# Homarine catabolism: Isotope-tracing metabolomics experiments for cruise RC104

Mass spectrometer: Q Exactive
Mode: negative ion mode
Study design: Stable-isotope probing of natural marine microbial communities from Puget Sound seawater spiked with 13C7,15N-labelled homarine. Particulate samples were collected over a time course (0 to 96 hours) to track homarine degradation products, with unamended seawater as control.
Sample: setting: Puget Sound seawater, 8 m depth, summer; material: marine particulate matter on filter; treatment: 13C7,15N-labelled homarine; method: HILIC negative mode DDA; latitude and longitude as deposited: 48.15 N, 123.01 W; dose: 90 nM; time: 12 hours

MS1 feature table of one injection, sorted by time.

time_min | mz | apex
21.53 | 92.974 | 1.8e4
21.53 | 187.930 | 1.5e4
21.53 | 211.066 | 1.3e4
21.55 | 61.115 | 9.3e4
21.55 | 84.019 | 6.1e4
21.55 | 212.874 | 4.5e4
21.55 | 211.278 | 4.4e4
21.55 | 97.003 | 2.4e4
21.55 | 83.032 | 1.8e4
21.55 | 157.010 | 1.6e4
21.55 | 92.013 | 1.6e4
21.55 | 146.046 | 1.2e4
21.57 | 61.998 | 2.4e4
21.57 | 203.928 | 1.8e4
21.57 | 134.985 | 1.7e4
21.57 | 243.099 | 1.6e4
21.57 | 264.412 | 1.5e4
21.57 | 229.084 | 1.4e4
21.57 | 226.073 | 1.3e4
21.60 | 199.938 | 1.6e4
21.60 | 220.916 | 1.4e4
21.60 | 251.422 | 1.3e4
21.62 | 211.279 | 3.4e4
21.62 | 61.018 | 3.3e4
21.62 | 61.002 | 2.1e4
21.62 | 274.944 | 1.3e4
21.64 | 212.018 | 2.9e4
21.64 | 241.923 | 2.8e4
21.64 | 61.115 | 2.0e4
21.64 | 172.051 | 1.7e4
21.64 | 137.071 | 1.6e4
21.64 | 123.901 | 1.3e4
21.67 | 245.913 | 2.3e4
21.69 | 230.104 | 1.6e4
21.69 | 256.236 | 1.6e4
21.69 | 179.941 | 1.2e4
21.71 | 340.916 | 1.3e4
21.71 | 93.000 | 1.2e4
21.71 | 229.915 | 1.2e4
21.74 | 242.423 | 1.4e4
21.76 | 156.938 | 1.5e4
21.76 | 206.162 | 1.3e4
21.78 | 61.016 | 4.5e4
21.78 | 121.003 | 1.3e4
21.79 | 61.017 | 8.4e4
21.79 | 122.966 | 6.2e4
21.79 | 180.957 | 6.0e4
21.79 | 144.974 | 5.3e4
21.79 | 136.939 | 2.9e4
21.79 | 143.070 | 1.2e4
21.82 | 61.003 | 1.9e4
21.82 | 190.061 | 1.9e4
21.82 | 124.039 | 1.7e4
21.82 | 234.099 | 1.6e4
21.86 | 160.953 | 1.9e4
21.86 | 274.909 | 1.8e4
21.89 | 274.922 | 1.7e4
21.89 | 340.916 | 1.4e4
21.93 | 244.084 | 1.6e4
21.93 | 96.032 | 1.6e4
21.93 | 93.027 | 1.4e4
21.97 | 61.115 | 8.7e4
21.97 | 212.237 | 3.9e4
21.97 | 189.041 | 1.7e4
21.97 | 152.082 | 1.5e4
21.97 | 154.025 | 1.4e4
21.97 | 298.903 | 1.3e4
21.99 | 102.018 | 1.6e4
22.01 | 219.088 | 2.0e4
22.01 | 124.014 | 1.6e4
22.01 | 316.901 | 1.5e4
22.01 | 209.067 | 1.4e4
22.01 | 103.029 | 1.3e4
22.01 | 82.048 | 1.2e4
22.04 | 264.910 | 2.0e4
22.04 | 212.026 | 1.4e4
22.04 | 187.930 | 1.4e4
22.08 | 203.928 | 2.4e4
22.08 | 83.032 | 1.4e4
22.08 | 157.010 | 1.4e4
22.10 | 271.900 | 2.2e4
22.10 | 211.073 | 1.2e4
22.13 | 181.072 | 1.6e4
22.15 | 61.004 | 1.6e4
22.17 | 61.017 | 8.9e4
22.17 | 146.096 | 1.5e4
22.17 | 290.922 | 1.3e4
22.17 | 157.010 | 1.3e4
22.18 | 143.045 | 2.1e4
22.18 | 164.057 | 1.9e4
22.18 | 151.070 | 1.7e4
22.18 | 229.084 | 1.6e4
22.18 | 163.050 | 1.6e4
22.21 | 220.944 | 1.5e4
22.21 | 61.020 | 1.4e4
22.23 | 262.901 | 2.2e4
22.23 | 157.010 | 1.3e4
22.23 | 194.969 | 1.2e4
22.25 | 61.115 | 8.8e4
22.25 | 244.925 | 1.7e4
22.25 | 192.963 | 1.3e4
22.25 | 143.070 | 1.3e4
22.28 | 212.018 | 3.1e4
22.28 | 212.132 | 3.0e4
22.28 | 134.960 | 2.5e4
22.30 | 199.937 | 1.4e4
22.30 | 241.084 | 1.3e4
22.30 | 126.066 | 1.2e4
22.30 | 229.915 | 1.2e4
22.32 | 245.913 | 2.6e4
22.32 | 123.066 | 1.4e4
22.32 | 69.016 | 1.3e4
22.35 | 114.985 | 2.0e4
22.35 | 61.026 | 1.9e4
22.35 | 61.007 | 1.3e4
22.36 | 61.036 | 2.7e4
22.36 | 116.958 | 2.2e4
22.38 | 156.938 | 1.3e4
22.40 | 226.073 | 2.4e4
22.40 | 199.073 | 1.7e4
22.40 | 105.935 | 1.3e4
22.40 | 112.014 | 1.2e4
22.42 | 211.279 | 4.4e4
22.42 | 212.131 | 3.3e4
22.42 | 261.913 | 2.8e4
22.42 | 322.918 | 1.6e4
22.45 | 262.413 | 1.9e4
22.45 | 118.003 | 1.6e4
22.45 | 262.901 | 1.5e4
22.45 | 211.786 | 1.4e4
22.47 | 212.236 | 1.4e4
22.49 | 183.067 | 3.0e4
22.49 | 169.051 | 2.4e4
22.49 | 131.043 | 1.9e4
22.49 | 185.046 | 1.8e4
22.49 | 167.045 | 1.8e4
22.49 | 194.056 | 1.6e4
22.49 | 178.072 | 1.4e4
22.52 | 218.068 | 1.8e4
22.52 | 143.045 | 1.7e4
22.52 | 146.096 | 1.2e4
22.52 | 232.964 | 1.2e4
22.54 | 212.132 | 3.0e4
22.56 | 61.017 | 5.8e4
22.56 | 168.960 | 1.8e4
22.56 | 211.062 | 1.6e4
22.56 | 228.933 | 1.4e4
22.56 | 340.916 | 1.3e4
22.56 | 267.902 | 1.3e4
22.58 | 274.909 | 1.9e4
22.58 | 271.900 | 1.5e4
22.60 | 143.070 | 1.7e4
22.60 | 298.903 | 1.5e4
22.62 | 274.922 | 2.0e4
22.62 | 157.011 | 1.9e4
22.62 | 304.886 | 1.4e4
22.66 | 114.055 | 1.5e4
22.66 | 83.032 | 1.4e4
22.69 | 61.016 | 8.7e4
22.69 | 139.061 | 2.1e4
22.69 | 108.032 | 2.0e4
22.69 | 160.070 | 1.7e4
22.69 | 188.082 | 1.6e4
22.71 | 157.010 | 1.7e4
22.71 | 203.928 | 1.6e4
22.71 | 192.963 | 1.4e4
22.71 | 224.935 | 1.4e4
22.73 | 92.974 | 2.4e4
22.73 | 136.978 | 1.3e4
22.76 | 61.115 | 9.2e4
22.76 | 211.278 | 3.7e4
22.76 | 211.911 | 2.9e4
22.76 | 61.002 | 1.7e4
22.76 | 122.054 | 1.3e4
22.78 | 195.088 | 1.5e4
22.80 | 211.279 | 4.4e4
22.80 | 211.073 | 2.2e4
22.80 | 231.088 | 1.5e4
22.80 | 158.054 | 1.2e4
22.80 | 190.081 | 1.2e4
22.82 | 167.045 | 1.8e4
22.82 | 93.000 | 1.6e4
22.82 | 218.104 | 1.4e4
22.82 | 229.915 | 1.3e4
22.84 | 61.017 | 7.9e4
22.84 | 288.958 | 2.2e4
22.84 | 243.100 | 1.7e4
22.84 | 157.011 | 1.6e4
22.84 | 122.043 | 1.3e4
22.84 | 242.104 | 1.2e4
22.84 | 300.924 | 1.2e4
22.85 | 245.913 | 1.8e4
22.85 | 254.913 | 1.8e4
22.85 | 199.938 | 1.5e4
22.85 | 125.054 | 1.5e4
22.85 | 83.032 | 1.5e4
22.85 | 229.073 | 1.3e4
22.88 | 212.018 | 3.2e4
22.88 | 274.909 | 2.0e4
22.88 | 156.907 | 1.6e4
22.88 | 61.043 | 1.4e4
22.88 | 316.901 | 1.3e4
22.90 | 152.982 | 4.7e4
22.90 | 215.057 | 1.8e4
22.90 | 61.025 | 1.6e4
22.90 | 61.021 | 1.5e4
22.90 | 253.924 | 1.3e4
22.92 | 187.930 | 1.6e4
22.92 | 262.912 | 1.3e4
22.94 | 248.965 | 2.3e4
22.94 | 262.413 | 1.4e4
22.94 | 314.881 | 1.3e4
23.01 | 212.055 | 8.9e4
23.01 | 212.236 | 4.4e4
23.01 | 211.911 | 3.9e4
23.01 | 136.978 | 1.8e4
23.01 | 143.070 | 1.8e4
23.01 | 146.096 | 1.6e4
23.01 | 211.067 | 1.5e4
23.01 | 132.029 | 1.3e4
23.03 | 212.094 | 7.9e4
23.03 | 257.947 | 2.0e4
23.03 | 215.068 | 1.6e4
23.05 | 158.071 | 3.5e4
23.05 | 200.093 | 2.7e4
23.05 | 117.029 | 1.3e4
23.07 | 61.036 | 5.1e4
23.07 | 106.048 | 3.6e4
23.07 | 225.089 | 2.4e4
23.07 | 151.069 | 2.3e4
23.07 | 199.073 | 2.1e4
23.07 | 148.014 | 1.9e4
23.07 | 136.039 | 1.6e4
23.07 | 74.997 | 1.3e4
23.09 | 192.972 | 7.1e4
23.09 | 191.975 | 6.7e4
23.09 | 61.017 | 5.9e4
23.09 | 63.999 | 3.3e4
23.09 | 171.138 | 2.2e4
23.09 | 230.954 | 2.1e4
23.09 | 192.088 | 1.6e4
23.09 | 110.071 | 1.6e4
23.09 | 162.049 | 1.5e4
23.09 | 306.899 | 1.4e4
23.09 | 235.083 | 1.3e4
23.11 | 271.900 | 2.3e4
23.11 | 134.985 | 2.3e4
23.11 | 92.966 | 2.3e4
23.11 | 158.054 | 1.8e4
23.13 | 61.004 | 2.0e4
23.13 | 259.095 | 1.7e4
23.13 | 92.974 | 1.3e4
23.15 | 263.911 | 3.3e4
23.15 | 258.944 | 2.1e4
23.15 | 227.057 | 1.9e4
23.15 | 202.062 | 1.3e4
23.17 | 172.070 | 2.1e4
23.17 | 207.052 | 1.7e4
23.17 | 122.054 | 1.5e4
23.19 | 212.874 | 4.8e4
23.19 | 143.045 | 3.7e4
23.19 | 210.078 | 3.1e4
23.19 | 61.026 | 2.6e4
23.19 | 318.886 | 2.2e4
23.19 | 194.969 | 1.3e4
23.21 | 186.078 | 7.1e4
23.21 | 211.279 | 5.2e4
23.21 | 173.977 | 2.4e4
23.21 | 186.066 | 1.6e4
23.23 | 150.958 | 6.8e4
23.23 | 174.940 | 4.5e4
23.23 | 212.017 | 3.4e4
23.23 | 234.099 | 2.1e4
23.23 | 243.100 | 2.1e4
23.23 | 215.093 | 2.0e4
23.25 | 212.133 | 2.0e4
23.27 | 131.060 | 1.8e4
23.27 | 128.045 | 1.6e4
23.29 | 204.077 | 2.8e4
23.29 | 93.019 | 2.4e4
23.29 | 212.026 | 1.5e4
23.31 | 149.962 | 6.4e4
23.31 | 61.998 | 3.4e4
23.31 | 106.048 | 3.4e4
23.31 | 143.070 | 2.5e4
23.31 | 262.094 | 2.3e4
23.31 | 212.238 | 2.2e4
23.31 | 161.054 | 2.0e4
23.31 | 216.052 | 1.8e4
23.31 | 274.094 | 1.4e4
23.33 | 222.929 | 4.2e4
23.33 | 190.918 | 3.2e4
23.33 | 210.078 | 2.6e4
23.33 | 157.011 | 2.3e4
23.33 | 258.099 | 1.8e4
23.35 | 192.972 | 6.4e4
23.35 | 208.949 | 4.7e4
23.35 | 93.019 | 2.4e4
23.35 | 211.786 | 1.3e4
23.37 | 61.036 | 5.3e4
23.37 | 198.078 | 5.1e4
23.37 | 82.048 | 2.0e4
23.39 | 148.062 | 3.2e4
23.39 | 190.081 | 1.9e4
23.39 | 172.070 | 1.8e4
23.41 | 164.938 | 5.4e4
23.41 | 124.058 | 2.3e4
23.43 | 158.054 | 2.2e4
23.43 | 193.972 | 2.0e4
23.45 | 106.048 | 3.7e4
23.45 | 112.022 | 3.0e4
23.45 | 136.978 | 1.8e4
23.47 | 173.082 | 6.1e4
23.47 | 158.046 | 4.0e4
23.47 | 196.062 | 2.9e4
23.47 | 202.062 | 2.6e4
23.47 | 152.054 | 1.5e4
23.49 | 186.066 | 2.3e4
23.49 | 157.024 | 1.9e4
23.52 | 106.016 | 4.1e4
23.52 | 185.082 | 3.8e4
23.52 | 61.002 | 3.2e4
23.52 | 131.043 | 2.4e4
23.52 | 61.004 | 2.3e4
23.52 | 260.079 | 1.7e4
23.54 | 211.279 | 3.1e4
23.54 | 116.019 | 2.8e4
23.55 | 61.036 | 5.9e4
23.55 | 256.084 | 1.7e4
23.57 | 80.012 | 3.2e4
23.57 | 227.057 | 1.9e4
23.59 | 145.040 | 3.6e4
23.59 | 153.077 | 3.3e4
23.59 | 117.029 | 3.1e4
23.59 | 236.078 | 3.0e4
23.59 | 115.003 | 2.1e4
23.59 | 134.054 | 2.1e4
23.65 | 216.088 | 8.3e4
23.65 | 184.062 | 4.7e4
23.65 | 200.093 | 3.5e4
23.65 | 119.043 | 2.7e4
23.65 | 155.056 | 2.5e4
23.65 | 160.070 | 2.5e4
23.67 | 143.035 | 5.5e4
23.67 | 230.104 | 3.5e4
23.67 | 169.051 | 3.4e4
23.67 | 240.089 | 2.6e4
23.68 | 148.062 | 3.8e4
23.68 | 212.132 | 2.6e4
23.71 | 146.046 | 4.1e4
23.71 | 229.084 | 2.9e4
23.71 | 193.036 | 2.3e4
23.73 | 186.066 | 2.3e4
23.73 | 61.005 | 2.1e4
23.75 | 64.005 | 3.6e4
23.75 | 61.013 | 2.3e4
23.75 | 138.055 | 2.1e4
23.76 | 94.963 | 7.0e4
23.76 | 111.988 | 4.5e4
23.76 | 174.940 | 4.3e4
23.76 | 283.631 | 2.5e4
23.76 | 105.032 | 2.5e4
23.78 | 123.066 | 4.5e4
23.78 | 129.091 | 3.6e4
23.78 | 134.043 | 3.2e4
23.78 | 201.041 | 3.1e4
23.78 | 104.034 | 3.1e4
23.78 | 250.094 | 2.9e4
23.78 | 181.036 | 2.9e4
23.78 | 94.037 | 2.6e4
23.78 | 118.029 | 2.2e4
23.78 | 137.047 | 2.2e4
23.78 | 151.038 | 2.1e4
23.80 | 131.990 | 5.4e4
23.80 | 80.013 | 4.5e4
23.80 | 131.024 | 3.0e4
23.80 | 160.014 | 2.8e4
23.80 | 258.099 | 2.7e4
23.82 | 141.984 | 3.0e4
23.84 | 106.016 | 8.1e4
23.84 | 149.071 | 3.0e4
23.84 | 188.065 | 2.6e4
23.84 | 213.062 | 2.4e4
23.84 | 117.003 | 1.8e4
23.86 | 117.029 | 5.0e4
23.86 | 228.069 | 3.6e4
23.88 | 131.043 | 3.9e4
23.88 | 247.083 | 2.6e4
23.88 | 99.044 | 2.5e4
23.88 | 220.072 | 2.4e4
23.89 | 133.059 | 6.3e4
23.89 | 90.018 | 6.2e4
23.89 | 132.030 | 4.1e4
23.89 | 93.019 | 3.9e4
23.89 | 192.052 | 3.8e4
23.89 | 121.059 | 3.5e4
23.89 | 141.049 | 3.4e4
23.89 | 227.057 | 2.8e4
23.89 | 133.014 | 2.4e4
23.92 | 161.054 | 2.8e4
